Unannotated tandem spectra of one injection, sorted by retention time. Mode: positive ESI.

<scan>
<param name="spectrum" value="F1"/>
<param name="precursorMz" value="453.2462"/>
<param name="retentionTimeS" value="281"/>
<mass_to_charge>145.0473 147.1149 209.1140 229.1467 245.1406 275.1346 435.1981 451.2233 451.2680 453.2478</mass_to_charge>
<abundance>34 37 37 43 42 36 36 50 44 100</abundance>
</scan>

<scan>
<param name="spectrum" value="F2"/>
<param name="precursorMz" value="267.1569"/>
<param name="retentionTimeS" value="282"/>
<mass_to_charge>138.0586 143.1067 147.1152 161.1347 184.0647 211.1040 235.1123 249.1100 251.2149 267.1549</mass_to_charge>
<abundance>23 23 21 23 26 28 30 27 21 100</abundance>
</scan>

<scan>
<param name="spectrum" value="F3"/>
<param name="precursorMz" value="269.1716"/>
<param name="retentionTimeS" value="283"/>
<mass_to_charge>93.0745 95.0823 119.0876 179.0790 207.1612 223.1259 223.1549 233.1440 254.2004 269.1726</mass_to_charge>
<abundance>26 19 15 21 16 27 17 18 17 100</abundance>
</scan>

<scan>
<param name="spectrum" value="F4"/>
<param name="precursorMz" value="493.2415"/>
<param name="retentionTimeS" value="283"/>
<mass_to_charge>96.0889 173.1120 297.1699 347.2005 361.2827 451.1153 477.3494 490.6610 491.2628 493.2404</mass_to_charge>
<abundance>10 9 10 18 15 11 12 10 13 100</abundance>
</scan>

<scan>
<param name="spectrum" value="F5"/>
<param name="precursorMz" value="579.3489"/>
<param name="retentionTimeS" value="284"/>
<mass_to_charge>223.1341 256.0804 267.1344 297.1557 319.1558 391.1156 474.1628 559.3656 577.3295 579.3513</mass_to_charge>
<abundance>30 40 32 32 30 32 35 39 54 100</abundance>
</scan>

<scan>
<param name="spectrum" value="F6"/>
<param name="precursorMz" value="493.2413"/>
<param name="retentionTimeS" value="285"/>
<mass_to_charge>152.0742 190.1226 266.1262 309.6815 417.2654 445.2253 472.2433 475.3006 491.2598 493.2402</mass_to_charge>
<abundance>17 18 19 17 17 18 17 20 30 100</abundance>
</scan>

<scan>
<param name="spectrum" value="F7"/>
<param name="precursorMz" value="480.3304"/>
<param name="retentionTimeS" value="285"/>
<mass_to_charge>121.1085 123.0867 144.1090 163.0770 174.1432 384.1753 443.3196 456.6930 470.5700 480.3325</mass_to_charge>
<abundance>20 24 19 19 20 19 19 24 24 100</abundance>
</scan>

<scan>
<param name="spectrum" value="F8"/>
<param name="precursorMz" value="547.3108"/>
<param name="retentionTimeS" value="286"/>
<mass_to_charge>97.1008 171.1037 213.1117 227.1230 359.2068 369.2299 387.2032 387.2372 511.2924 529.3058</mass_to_charge>
<abundance>41 47 40 53 58 47 63 55 70 100</abundance>
</scan>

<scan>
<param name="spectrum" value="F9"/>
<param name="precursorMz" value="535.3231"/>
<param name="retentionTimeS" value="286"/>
<mass_to_charge>127.1139 184.0721 273.1374 317.1773 364.1388 425.7896 454.7179 533.2274 533.2859 535.3265</mass_to_charge>
<abundance>28 29 35 29 28 32 28 33 28 100</abundance>
</scan>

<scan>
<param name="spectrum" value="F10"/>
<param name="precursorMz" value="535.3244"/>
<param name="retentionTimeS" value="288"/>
<mass_to_charge>184.0818 186.0805 189.0889 277.1509 309.1669 335.1855 419.2423 447.2703 533.3085 535.3276</mass_to_charge>
<abundance>26 24 25 25 25 28 30 26 57 100</abundance>
</scan>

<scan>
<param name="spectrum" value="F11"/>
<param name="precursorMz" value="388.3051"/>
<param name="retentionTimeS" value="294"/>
<mass_to_charge>139.1134 145.0464 223.1129 230.1550 243.0998 259.0907 305.2533 314.1549 333.2466 388.3058</mass_to_charge>
<abundance>7 7 7 8 7 12 7 7 7 100</abundance>
</scan>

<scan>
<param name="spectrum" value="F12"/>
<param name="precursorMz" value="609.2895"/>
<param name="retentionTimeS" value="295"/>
<mass_to_charge>305.2085 316.1705 352.1727 391.1783 415.2166 423.1978 435.2034 607.3100 607.3765 609.2878</mass_to_charge>
<abundance>30 25 26 27 24 38 27 47 47 100</abundance>
</scan>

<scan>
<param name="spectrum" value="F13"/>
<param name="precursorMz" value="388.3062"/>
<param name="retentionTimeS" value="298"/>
<mass_to_charge>85.0286 93.0695 105.0680 145.0491 157.0505 249.1013 344.2240 353.1674 370.1367 388.3037</mass_to_charge>
<abundance>10 8 8 15 8 8 8 9 8 100</abundance>
</scan>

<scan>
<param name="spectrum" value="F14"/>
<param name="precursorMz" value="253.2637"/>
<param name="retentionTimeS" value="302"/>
<mass_to_charge>109.0633 191.1013 191.1757 195.0945 200.0631 210.0924 211.0808 214.0423 245.1131 253.2630</mass_to_charge>
<abundance>8 10 11 9 12 15 12 10 9 100</abundance>
</scan>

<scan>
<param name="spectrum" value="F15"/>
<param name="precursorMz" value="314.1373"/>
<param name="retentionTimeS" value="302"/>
<mass_to_charge>125.0930 175.0936 189.1131 227.0620 231.0553 245.0688 249.0654 254.2460 263.0807 314.1370</mass_to_charge>
<abundance>43 42 42 35 48 63 35 42 52 100</abundance>
</scan>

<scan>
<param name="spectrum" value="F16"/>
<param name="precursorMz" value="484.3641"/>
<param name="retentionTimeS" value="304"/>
<mass_to_charge>107.0799 151.1496 159.1462 346.1959 355.0896 387.2882 411.2044 423.2611 482.2399 484.3639</mass_to_charge>
<abundance>24 25 23 24 25 24 23 34 47 100</abundance>
</scan>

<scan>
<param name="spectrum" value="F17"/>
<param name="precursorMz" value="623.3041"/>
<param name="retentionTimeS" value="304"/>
<mass_to_charge>200.0742 209.0778 211.0903 435.1979 437.2106 438.2289 621.3002 621.4020 621.4153 623.3036</mass_to_charge>
<abundance>8 12 11 13 13 9 8 13 10 100</abundance>
</scan>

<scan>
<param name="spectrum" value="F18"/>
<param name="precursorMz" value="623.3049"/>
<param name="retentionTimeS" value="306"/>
<mass_to_charge>137.0986 209.0778 211.0912 313.1890 435.2000 437.2140 620.3947 621.3544 621.4114 623.3039</mass_to_charge>
<abundance>8 10 9 9 10 9 12 8 18 100</abundance>
</scan>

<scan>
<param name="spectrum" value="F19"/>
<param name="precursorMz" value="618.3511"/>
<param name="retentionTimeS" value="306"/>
<mass_to_charge>171.0951 227.1261 332.1973 387.2426 474.2579 483.8497 535.2874 583.2881 588.6213 616.3719</mass_to_charge>
<abundance>49 100 44 50 50 50 54 50 46 74</abundance>
</scan>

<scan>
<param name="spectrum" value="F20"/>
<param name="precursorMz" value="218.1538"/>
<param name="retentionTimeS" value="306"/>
<mass_to_charge>96.0556 120.0435 128.1171 170.0923 197.0187 200.1421 201.1435 206.0136 213.0617 218.1512</mass_to_charge>
<abundance>25 23 32 40 28 24 27 28 27 100</abundance>
</scan>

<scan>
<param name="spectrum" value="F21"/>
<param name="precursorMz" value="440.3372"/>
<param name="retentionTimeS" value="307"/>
<mass_to_charge>85.0292 92.0752 99.0793 147.1177 181.1567 338.3120 340.3231 354.6512 438.3207 440.3350</mass_to_charge>
<abundance>10 7 9 8 9 8 9 7 7 100</abundance>
</scan>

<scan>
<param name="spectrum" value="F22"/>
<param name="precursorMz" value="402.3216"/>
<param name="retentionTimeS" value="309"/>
<mass_to_charge>85.0303 95.0880 125.0543 207.0353 229.0719 259.0878 259.1519 263.0844 359.2148 402.3213</mass_to_charge>
<abundance>13 12 11 12 10 14 12 15 10 100</abundance>
</scan>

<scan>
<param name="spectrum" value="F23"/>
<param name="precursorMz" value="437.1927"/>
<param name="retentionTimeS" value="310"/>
<mass_to_charge>121.0414 171.1159 229.0895 233.0801 239.1342 417.2749 419.2626 435.1826 435.2763 437.1938</mass_to_charge>
<abundance>7 8 4 4 4 6 4 4 13 100</abundance>
</scan>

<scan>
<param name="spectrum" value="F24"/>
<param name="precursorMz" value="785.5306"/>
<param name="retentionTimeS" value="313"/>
<mass_to_charge>125.0855 187.0733 268.2625 269.2674 341.1755 371.3258 372.3286 393.3011 443.2696 671.4396</mass_to_charge>
<abundance>7 7 100 27 6 76 34 18 7 7</abundance>
</scan>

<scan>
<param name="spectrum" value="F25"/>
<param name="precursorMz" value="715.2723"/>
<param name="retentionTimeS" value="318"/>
<mass_to_charge>86.0950 137.0604 177.0557 219.1008 243.1747 295.1410 327.1578 680.3757 712.4247 713.4283</mass_to_charge>
<abundance>26 28 100 26 32 27 27 28 38 43</abundance>
</scan>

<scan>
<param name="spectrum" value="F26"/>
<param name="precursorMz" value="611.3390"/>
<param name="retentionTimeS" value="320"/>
<mass_to_charge>181.0915 225.1066 279.1504 348.6689 350.1914 422.2466 454.1746 559.3485 609.3287 611.3428</mass_to_charge>
<abundance>34 28 28 30 29 30 28 33 85 100</abundance>
</scan>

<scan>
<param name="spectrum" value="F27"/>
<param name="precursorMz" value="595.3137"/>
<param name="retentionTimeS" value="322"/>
<mass_to_charge>205.0804 207.0845 241.1452 260.0991 281.1399 406.1773 575.2811 593.3251 593.3630 595.3137</mass_to_charge>
<abundance>18 20 18 17 18 18 27 32 24 100</abundance>
</scan>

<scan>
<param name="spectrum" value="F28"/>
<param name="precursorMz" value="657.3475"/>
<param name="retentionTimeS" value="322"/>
<mass_to_charge>107.0816 183.1152 279.2871 308.2949 326.3022 338.1074 339.1110 344.3168 345.3202 469.2466</mass_to_charge>
<abundance>10 14 10 32 16 16 34 100 13 12</abundance>
</scan>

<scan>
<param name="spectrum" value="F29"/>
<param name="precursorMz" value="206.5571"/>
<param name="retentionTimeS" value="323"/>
<mass_to_charge>105.0325 106.0358 142.0938 159.0862 160.9913 179.0010 181.0110 183.9973 197.0127 204.0491</mass_to_charge>
<abundance>100 53 21 25 63 25 25 28 84 35</abundance>
</scan>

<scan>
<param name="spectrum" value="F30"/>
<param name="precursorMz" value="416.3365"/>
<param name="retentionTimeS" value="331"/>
<mass_to_charge>105.0700 133.0637 195.1669 221.1276 227.1335 281.1304 303.1801 312.2870 329.1517 416.3358</mass_to_charge>
<abundance>19 47 21 18 33 23 18 20 18 100</abundance>
</scan>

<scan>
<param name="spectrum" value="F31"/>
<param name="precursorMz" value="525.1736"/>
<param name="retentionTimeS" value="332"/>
<mass_to_charge>125.0975 222.1264 277.1238 285.2181 295.1850 363.1809 403.1489 426.7179 505.3446 525.1736</mass_to_charge>
<abundance>7 6 6 6 6 6 6 7 6 100</abundance>
</scan>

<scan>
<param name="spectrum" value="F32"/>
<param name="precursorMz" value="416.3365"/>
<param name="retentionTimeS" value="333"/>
<mass_to_charge>213.0876 217.1299 227.1237 312.2910 313.2908 317.1944 379.2414 399.2435 408.2214 416.3368</mass_to_charge>
<abundance>10 14 13 14 11 11 10 11 12 100</abundance>
</scan>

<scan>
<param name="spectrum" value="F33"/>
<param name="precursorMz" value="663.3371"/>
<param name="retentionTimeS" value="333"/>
<mass_to_charge>171.1053 175.0798 207.1039 227.1314 249.1104 437.2081 475.2318 487.3546 661.3530 663.3364</mass_to_charge>
<abundance>8 8 10 16 13 8 19 8 14 100</abundance>
</scan>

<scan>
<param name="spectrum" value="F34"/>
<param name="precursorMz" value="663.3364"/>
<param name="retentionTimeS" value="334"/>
<mass_to_charge>249.1093 273.1570 317.2623 437.2251 457.3331 585.2827 627.3650 661.3472 661.3835 663.3354</mass_to_charge>
<abundance>17 10 10 19 10 10 11 12 18 100</abundance>
</scan>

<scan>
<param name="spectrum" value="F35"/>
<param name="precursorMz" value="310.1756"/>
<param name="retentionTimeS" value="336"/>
<mass_to_charge>142.9332 155.9497 159.1166 188.8318 193.1195 193.1527 233.1444 257.1782 273.0587 293.2074</mass_to_charge>
<abundance>19 20 21 18 20 21 22 18 18 100</abundance>
</scan>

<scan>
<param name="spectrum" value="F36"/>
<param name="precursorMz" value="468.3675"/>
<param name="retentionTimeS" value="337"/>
<mass_to_charge>97.0635 99.0810 121.0984 137.1395 149.1344 265.1884 273.1538 407.2596 466.2518 468.3654</mass_to_charge>
<abundance>27 40 26 42 38 25 27 24 25 100</abundance>
</scan>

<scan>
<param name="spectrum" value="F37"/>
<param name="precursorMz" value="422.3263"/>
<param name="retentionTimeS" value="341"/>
<mass_to_charge>134.1072 153.0903 178.0439 178.1263 193.1220 265.1494 312.1187 328.1519 373.7204 422.3266</mass_to_charge>
<abundance>23 23 28 28 23 28 27 24 26 100</abundance>
</scan>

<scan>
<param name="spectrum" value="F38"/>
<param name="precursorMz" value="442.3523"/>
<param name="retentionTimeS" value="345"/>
<mass_to_charge>85.0322 103.0589 105.0680 145.1125 177.1124 228.2440 261.0406 264.2422 286.1283 442.3524</mass_to_charge>
<abundance>12 13 14 12 15 17 13 15 14 100</abundance>
</scan>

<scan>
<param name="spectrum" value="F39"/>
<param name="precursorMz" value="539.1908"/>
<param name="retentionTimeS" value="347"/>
<mass_to_charge>109.1028 133.1057 165.0870 175.1089 194.0833 209.1495 269.1788 413.2465 537.3668 539.1901</mass_to_charge>
<abundance>9 14 7 7 7 7 7 7 9 100</abundance>
</scan>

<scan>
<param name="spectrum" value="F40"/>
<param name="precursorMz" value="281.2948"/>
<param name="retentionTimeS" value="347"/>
<mass_to_charge>151.0836 151.1448 197.0604 206.1650 208.0853 221.2222 224.2359 244.2128 263.2005 281.2948</mass_to_charge>
<abundance>16 22 19 14 27 15 18 16 19 100</abundance>
</scan>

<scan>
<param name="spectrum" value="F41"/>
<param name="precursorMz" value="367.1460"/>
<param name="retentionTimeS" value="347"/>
<mass_to_charge>107.0697 142.0912 243.1628 261.1747 285.1880 287.1904 305.1963 321.2436 365.1308 367.1457</mass_to_charge>
<abundance>33 36 37 38 34 72 65 41 36 100</abundance>
</scan>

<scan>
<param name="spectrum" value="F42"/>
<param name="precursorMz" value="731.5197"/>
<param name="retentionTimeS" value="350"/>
<mass_to_charge>227.1309 256.0995 280.1227 319.2751 340.1610 401.2191 421.3404 422.3451 543.3655 727.4371</mass_to_charge>
<abundance>11 11 9 10 9 9 100 39 9 11</abundance>
</scan>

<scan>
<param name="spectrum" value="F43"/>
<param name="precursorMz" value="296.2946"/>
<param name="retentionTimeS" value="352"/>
<mass_to_charge>113.0910 165.0618 165.1283 171.1370 215.1016 243.2091 251.2153 277.2183 280.1429 296.2927</mass_to_charge>
<abundance>24 24 21 37 25 31 24 28 22 100</abundance>
</scan>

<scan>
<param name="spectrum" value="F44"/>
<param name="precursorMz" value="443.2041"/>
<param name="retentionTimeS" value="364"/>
<mass_to_charge>142.9376 203.0999 218.1467 222.1742 271.1135 363.2430 424.3891 427.1093 427.2451 443.2053</mass_to_charge>
<abundance>11 7 8 7 10 13 7 7 8 100</abundance>
</scan>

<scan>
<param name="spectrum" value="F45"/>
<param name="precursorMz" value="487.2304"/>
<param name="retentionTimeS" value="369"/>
<mass_to_charge>201.1497 214.2004 223.1674 367.2865 368.2729 407.2791 407.3392 408.3390 484.2955 487.2303</mass_to_charge>
<abundance>4 4 4 4 5 8 24 5 5 100</abundance>
</scan>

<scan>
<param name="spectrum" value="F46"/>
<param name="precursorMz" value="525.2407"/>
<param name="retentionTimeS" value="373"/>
<mass_to_charge>133.0877 177.1153 225.1508 233.0703 251.0836 331.2131 429.3315 437.2449 445.2871 525.2416</mass_to_charge>
<abundance>6 8 9 11 7 8 7 11 18 100</abundance>
</scan>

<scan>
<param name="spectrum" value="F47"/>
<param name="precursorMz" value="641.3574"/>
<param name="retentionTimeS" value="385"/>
<mass_to_charge>99.0942 184.0722 185.0770 323.2476 539.4143 561.3947 562.3917 625.3755 638.4312 639.4035</mass_to_charge>
<abundance>14 35 13 13 17 100 22 15 33 58</abundance>
</scan>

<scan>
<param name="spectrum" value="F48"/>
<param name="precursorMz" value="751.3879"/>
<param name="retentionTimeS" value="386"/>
<mass_to_charge>239.0891 631.4341 632.4406 650.4538 651.4551 671.4946 672.4897 749.4282 749.4369 751.3868</mass_to_charge>
<abundance>3 13 8 7 6 7 3 4 4 100</abundance>
</scan>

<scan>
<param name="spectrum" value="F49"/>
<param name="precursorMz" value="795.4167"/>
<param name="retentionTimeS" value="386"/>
<mass_to_charge>324.3305 675.4609 676.4618 693.4734 694.4787 695.4809 696.4948 716.4749 793.3936 795.4136</mass_to_charge>
<abundance>6 13 10 6 16 7 7 5 5 100</abundance>
</scan>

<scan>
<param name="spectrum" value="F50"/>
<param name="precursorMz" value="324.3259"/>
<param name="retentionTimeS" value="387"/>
<mass_to_charge>236.1551 277.2240 278.2229 280.2329 291.2675 297.6819 305.1359 310.2746 315.1626 324.3266</mass_to_charge>
<abundance>19 34 14 17 17 20 24 20 15 100</abundance>
</scan>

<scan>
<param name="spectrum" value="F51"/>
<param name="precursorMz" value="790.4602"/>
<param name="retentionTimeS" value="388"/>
<mass_to_charge>140.0502 233.0773 263.1429 494.1924 517.2278 591.3745 693.4126 693.4770 694.4734 695.4902</mass_to_charge>
<abundance>12 13 10 11 10 12 12 100 38 25</abundance>
</scan>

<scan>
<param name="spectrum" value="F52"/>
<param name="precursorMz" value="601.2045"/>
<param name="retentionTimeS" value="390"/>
<mass_to_charge>133.0833 159.1460 233.0771 234.0790 319.2224 381.0883 382.0941 479.1679 518.3738 601.1996</mass_to_charge>
<abundance>8 7 14 7 7 16 8 16 8 100</abundance>
</scan>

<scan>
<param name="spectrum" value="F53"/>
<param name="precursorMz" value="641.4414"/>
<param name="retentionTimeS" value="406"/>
<mass_to_charge>137.1328 197.1744 307.1806 417.3017 623.4277 624.4323 625.4351 638.4144 639.3165 641.4402</mass_to_charge>
<abundance>100 30 29 38 40 42 34 28 32 37</abundance>
</scan>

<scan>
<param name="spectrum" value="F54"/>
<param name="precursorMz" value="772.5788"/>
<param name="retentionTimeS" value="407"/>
<mass_to_charge>99.0805 100.0822 115.0784 157.1217 215.1614 291.2086 735.4722 755.5405 770.4779 772.5749</mass_to_charge>
<abundance>9 6 10 22 11 5 7 15 5 100</abundance>
</scan>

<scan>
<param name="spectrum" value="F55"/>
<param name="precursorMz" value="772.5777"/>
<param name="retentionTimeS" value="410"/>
<mass_to_charge>99.0800 157.1211 187.0680 199.1434 233.1228 277.1928 427.2291 610.3729 735.4857 772.5770</mass_to_charge>
<abundance>10 13 9 9 9 10 10 12 10 100</abundance>
</scan>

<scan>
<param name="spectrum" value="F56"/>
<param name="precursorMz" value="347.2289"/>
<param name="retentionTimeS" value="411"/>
<mass_to_charge>121.0999 191.0596 231.1250 232.1084 232.1296 249.1031 249.1866 271.1170 290.1774 347.2293</mass_to_charge>
<abundance>33 27 27 29 36 31 29 27 32 100</abundance>
</scan>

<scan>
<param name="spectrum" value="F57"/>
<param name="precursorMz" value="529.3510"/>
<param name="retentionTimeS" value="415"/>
<mass_to_charge>135.1119 210.1614 413.2590 453.3479 471.3210 509.3966 510.4196 510.4282 526.4299 527.2746</mass_to_charge>
<abundance>54 53 73 67 54 100 56 64 64 81</abundance>
</scan>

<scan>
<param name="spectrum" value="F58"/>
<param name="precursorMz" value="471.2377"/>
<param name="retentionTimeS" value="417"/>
<mass_to_charge>195.1220 231.1506 267.1768 310.2674 389.2943 391.2838 454.4632 469.2929 469.3315 471.2371</mass_to_charge>
<abundance>9 8 8 8 8 11 8 8 11 100</abundance>
</scan>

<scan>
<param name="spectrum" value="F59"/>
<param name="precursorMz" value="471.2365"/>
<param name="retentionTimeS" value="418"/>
<mass_to_charge>133.0858 159.0914 195.1214 211.1101 363.2464 391.3407 392.3478 464.7482 469.3127 471.2359</mass_to_charge>
<abundance>7 7 24 7 6 38 9 7 16 100</abundance>
</scan>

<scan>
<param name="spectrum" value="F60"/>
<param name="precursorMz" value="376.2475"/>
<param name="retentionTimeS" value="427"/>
<mass_to_charge>174.0672 191.0604 222.1507 231.1446 232.1297 249.1001 289.1335 295.2644 347.6879 376.2443</mass_to_charge>
<abundance>22 21 24 25 33 36 21 25 27 100</abundance>
</scan>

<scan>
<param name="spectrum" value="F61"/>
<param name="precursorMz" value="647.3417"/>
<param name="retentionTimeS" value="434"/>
<mass_to_charge>161.1294 239.0830 479.3250 483.3601 527.3907 528.3875 529.3911 543.3900 567.3801 647.3406</mass_to_charge>
<abundance>2 2 2 2 11 3 2 3 5 100</abundance>
</scan>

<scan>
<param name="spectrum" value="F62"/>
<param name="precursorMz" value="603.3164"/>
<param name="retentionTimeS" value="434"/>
<mass_to_charge>133.0834 175.1140 217.1386 483.3592 523.4202 524.4251 542.4454 583.4377 601.3945 603.3128</mass_to_charge>
<abundance>6 4 4 14 14 5 4 5 5 100</abundance>
</scan>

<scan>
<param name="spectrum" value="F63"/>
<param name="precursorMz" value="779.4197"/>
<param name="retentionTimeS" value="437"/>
<mass_to_charge>235.2066 659.4676 660.4816 661.4669 677.4894 678.4821 679.4911 699.5294 777.5228 779.4174</mass_to_charge>
<abundance>2 14 6 3 5 5 3 3 3 100</abundance>
</scan>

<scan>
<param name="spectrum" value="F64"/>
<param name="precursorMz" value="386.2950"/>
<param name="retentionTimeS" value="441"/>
<mass_to_charge>99.0873 101.0992 115.0714 115.1127 117.0919 118.0942 173.1544 175.1332 233.1768 291.2212</mass_to_charge>
<abundance>15 12 11 26 100 19 26 55 32 18</abundance>
</scan>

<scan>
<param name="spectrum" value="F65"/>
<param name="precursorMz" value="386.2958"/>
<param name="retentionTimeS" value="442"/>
<mass_to_charge>101.0960 115.1113 117.0911 118.0932 173.1507 175.1320 233.1737 291.2168 338.3738 368.3869</mass_to_charge>
<abundance>26 54 100 33 28 82 38 34 22 25</abundance>
</scan>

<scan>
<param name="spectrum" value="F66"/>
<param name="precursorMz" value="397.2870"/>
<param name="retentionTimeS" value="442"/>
<mass_to_charge>81.0300 115.1114 116.1146 117.0910 118.0901 159.1374 173.1535 175.1324 191.1640 233.1749</mass_to_charge>
<abundance>43 98 25 100 21 25 64 28 24 25</abundance>
</scan>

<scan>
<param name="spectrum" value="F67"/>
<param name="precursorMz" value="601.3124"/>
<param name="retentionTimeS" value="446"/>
<mass_to_charge>175.1332 259.0326 315.0952 427.3588 471.1767 499.2410 500.2496 527.2344 545.2430 601.3104</mass_to_charge>
<abundance>5 9 11 7 7 8 5 12 9 100</abundance>
</scan>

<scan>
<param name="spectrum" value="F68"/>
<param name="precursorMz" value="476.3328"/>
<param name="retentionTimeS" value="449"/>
<mass_to_charge>99.0807 117.0914 157.1204 175.1341 176.1390 215.1635 233.1731 273.2062 291.2161 429.2899</mass_to_charge>
<abundance>33 100 48 51 24 57 35 29 22 24</abundance>
</scan>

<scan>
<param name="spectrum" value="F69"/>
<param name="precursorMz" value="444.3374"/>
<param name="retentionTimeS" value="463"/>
<mass_to_charge>101.0961 115.0746 115.1103 117.0907 118.0932 173.1520 175.1315 176.1337 233.1736 291.2170</mass_to_charge>
<abundance>20 13 31 90 12 42 100 11 39 21</abundance>
</scan>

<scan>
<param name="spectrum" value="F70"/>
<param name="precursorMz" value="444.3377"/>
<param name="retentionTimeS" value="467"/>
<mass_to_charge>101.0976 115.0748 115.1119 117.0910 118.0943 173.1538 175.1325 233.1746 291.2199 349.2569</mass_to_charge>
<abundance>6 7 52 100 7 31 56 28 11 9</abundance>
</scan>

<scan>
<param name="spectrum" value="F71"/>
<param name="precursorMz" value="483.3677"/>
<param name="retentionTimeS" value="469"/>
<mass_to_charge>125.0961 189.1115 209.0345 239.2416 459.1873 472.2997 472.8022 473.2963 473.8054 483.3702</mass_to_charge>
<abundance>36 18 20 18 23 31 43 29 21 100</abundance>
</scan>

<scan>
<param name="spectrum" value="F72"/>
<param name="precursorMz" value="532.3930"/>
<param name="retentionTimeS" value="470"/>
<mass_to_charge>81.0311 99.0814 117.0911 157.1227 175.1327 215.1643 233.1753 234.1794 291.2147 530.4106</mass_to_charge>
<abundance>34 50 72 100 77 40 32 16 31 15</abundance>
</scan>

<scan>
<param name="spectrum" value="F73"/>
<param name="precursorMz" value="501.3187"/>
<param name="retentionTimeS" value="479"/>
<mass_to_charge>115.1122 117.0911 160.9772 173.1510 247.0457 249.0609 250.0590 307.0942 307.1016 501.3170</mass_to_charge>
<abundance>68 51 46 69 51 56 53 64 50 100</abundance>
</scan>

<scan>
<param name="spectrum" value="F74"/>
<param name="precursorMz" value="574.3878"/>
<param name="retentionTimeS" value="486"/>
<mass_to_charge>105.0678 147.1126 157.1221 158.1052 206.1447 292.2291 398.2597 504.3271 552.8191 574.3804</mass_to_charge>
<abundance>22 24 22 22 29 23 23 23 25 100</abundance>
</scan>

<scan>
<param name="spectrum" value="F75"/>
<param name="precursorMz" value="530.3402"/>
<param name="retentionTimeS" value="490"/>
<mass_to_charge>115.1140 173.1504 189.0064 247.0474 249.0472 250.0482 305.0855 307.0960 423.1874 530.3452</mass_to_charge>
<abundance>47 57 30 25 27 22 26 23 22 100</abundance>
</scan>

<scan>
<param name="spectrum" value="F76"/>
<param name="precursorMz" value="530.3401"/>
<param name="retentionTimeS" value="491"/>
<mass_to_charge>115.1109 173.1557 175.1291 207.0152 233.1739 249.0634 305.0891 309.0955 423.1864 530.3391</mass_to_charge>
<abundance>26 27 18 17 29 16 11 18 15 100</abundance>
</scan>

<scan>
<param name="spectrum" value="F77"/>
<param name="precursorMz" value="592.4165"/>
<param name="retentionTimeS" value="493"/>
<mass_to_charge>99.0805 101.0964 115.0770 117.0920 157.1220 175.1329 215.1636 233.1753 349.2579 371.2398</mass_to_charge>
<abundance>57 15 19 42 100 62 42 50 20 18</abundance>
</scan>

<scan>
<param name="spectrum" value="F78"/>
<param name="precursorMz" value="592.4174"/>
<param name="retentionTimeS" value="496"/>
<mass_to_charge>99.0815 101.0962 115.0783 117.0909 157.1237 173.1179 175.1337 215.1680 291.2133 429.2856</mass_to_charge>
<abundance>42 16 17 45 100 13 32 23 16 14</abundance>
</scan>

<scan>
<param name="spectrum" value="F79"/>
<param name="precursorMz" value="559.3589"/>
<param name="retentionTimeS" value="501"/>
<mass_to_charge>115.1121 117.0881 173.1543 175.1319 233.1684 247.0516 249.0608 307.1023 481.2275 559.3561</mass_to_charge>
<abundance>100 37 58 44 50 61 46 54 49 88</abundance>
</scan>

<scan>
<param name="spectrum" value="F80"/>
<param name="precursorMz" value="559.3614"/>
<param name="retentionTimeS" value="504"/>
<mass_to_charge>115.1140 117.0896 171.1024 173.1509 175.1329 233.1494 233.1774 247.0526 248.0521 559.3652</mass_to_charge>
<abundance>65 56 27 100 56 29 48 26 25 88</abundance>
</scan>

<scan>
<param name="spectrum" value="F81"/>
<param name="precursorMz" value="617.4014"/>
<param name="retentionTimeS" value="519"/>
<mass_to_charge>115.1126 117.0899 173.1518 191.0212 209.0323 233.1730 247.0469 305.0882 523.3356 617.3992</mass_to_charge>
<abundance>53 45 100 42 44 58 54 47 32 89</abundance>
</scan>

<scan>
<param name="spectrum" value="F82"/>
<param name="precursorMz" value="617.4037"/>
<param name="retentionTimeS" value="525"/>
<mass_to_charge>101.0950 115.0766 115.1111 117.0910 118.0924 173.1526 174.1556 175.1332 233.1735 617.4017</mass_to_charge>
<abundance>23 21 51 100 22 61 16 71 31 19</abundance>
</scan>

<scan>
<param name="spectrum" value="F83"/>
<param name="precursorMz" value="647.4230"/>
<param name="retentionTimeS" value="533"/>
<mass_to_charge>101.0982 115.0754 115.1120 117.0926 159.1385 173.1529 175.1336 233.1733 247.0476 249.0601</mass_to_charge>
<abundance>48 50 100 96 41 86 69 53 47 51</abundance>
</scan>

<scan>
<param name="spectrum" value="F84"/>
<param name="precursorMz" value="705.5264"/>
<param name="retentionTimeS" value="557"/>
<mass_to_charge>101.0966 115.0754 115.1110 117.0909 173.1527 175.1315 176.1374 231.1931 233.1726 291.2162</mass_to_charge>
<abundance>14 13 78 73 100 65 13 24 65 29</abundance>
</scan>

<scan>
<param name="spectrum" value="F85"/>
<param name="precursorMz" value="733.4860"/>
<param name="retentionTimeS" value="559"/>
<mass_to_charge>115.1105 115.9227 173.1552 174.1622 175.1298 231.1865 233.1701 729.5099 730.0186 733.4918</mass_to_charge>
<abundance>48 33 80 45 50 36 40 36 100 61</abundance>
</scan>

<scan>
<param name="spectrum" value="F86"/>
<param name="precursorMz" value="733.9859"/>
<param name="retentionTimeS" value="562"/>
<mass_to_charge>115.1096 117.0907 173.1517 190.9992 365.1568 367.1498 425.1639 464.2187 731.0313 733.9952</mass_to_charge>
<abundance>38 55 100 35 32 32 28 29 31 36</abundance>
</scan>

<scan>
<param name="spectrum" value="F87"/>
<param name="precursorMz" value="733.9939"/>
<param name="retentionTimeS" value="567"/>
<mass_to_charge>115.1124 117.0910 173.1527 174.1525 175.1306 231.1949 233.1749 291.2107 349.2545 365.1353</mass_to_charge>
<abundance>100 51 42 17 58 19 39 21 32 19</abundance>
</scan>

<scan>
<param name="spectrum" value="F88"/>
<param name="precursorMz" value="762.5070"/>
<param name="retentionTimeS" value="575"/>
<mass_to_charge>115.1082 117.0883 173.1523 231.1980 247.0457 307.0860 758.0386 759.0372 759.5356 762.5111</mass_to_charge>
<abundance>35 51 100 37 54 43 62 44 53 72</abundance>
</scan>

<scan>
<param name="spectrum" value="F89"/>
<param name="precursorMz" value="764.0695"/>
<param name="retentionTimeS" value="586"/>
<mass_to_charge>101.0970 115.0763 115.1116 117.0909 173.1526 174.1569 175.1330 231.1954 233.1745 291.2141</mass_to_charge>
<abundance>14 17 75 93 100 21 61 35 51 36</abundance>
</scan>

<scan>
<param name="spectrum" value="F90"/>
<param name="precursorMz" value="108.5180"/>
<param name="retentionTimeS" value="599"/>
<mass_to_charge>83.9994 85.9305 88.0011 88.0235 91.0079 96.9652 97.0081 98.0149 100.0265 101.0289</mass_to_charge>
<abundance>42 38 38 61 38 38 43 100 38 36</abundance>
</scan>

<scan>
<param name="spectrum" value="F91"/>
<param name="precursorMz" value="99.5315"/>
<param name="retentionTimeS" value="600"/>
<mass_to_charge>74.9369 76.9342 79.0189 88.0031 88.0235 91.0289 92.9427 97.0025 97.0263 97.9561</mass_to_charge>
<abundance>23 20 48 22 100 36 30 32 40 34</abundance>
</scan>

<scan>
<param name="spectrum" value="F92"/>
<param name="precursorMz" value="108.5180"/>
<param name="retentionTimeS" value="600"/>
<mass_to_charge>77.9981 87.0027 89.9642 90.9435 96.0048 98.0074</mass_to_charge>
<abundance>91 37 59 80 100 65</abundance>
</scan>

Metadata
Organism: Homo sapiens
Instrument: maXis
Study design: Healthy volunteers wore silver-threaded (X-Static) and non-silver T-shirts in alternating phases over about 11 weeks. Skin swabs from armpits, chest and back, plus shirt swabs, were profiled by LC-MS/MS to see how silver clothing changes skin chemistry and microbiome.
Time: Week 8
Clinical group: healthy
Material: skin swab, armpit
Method: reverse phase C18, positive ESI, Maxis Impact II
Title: Lululemon clothes study
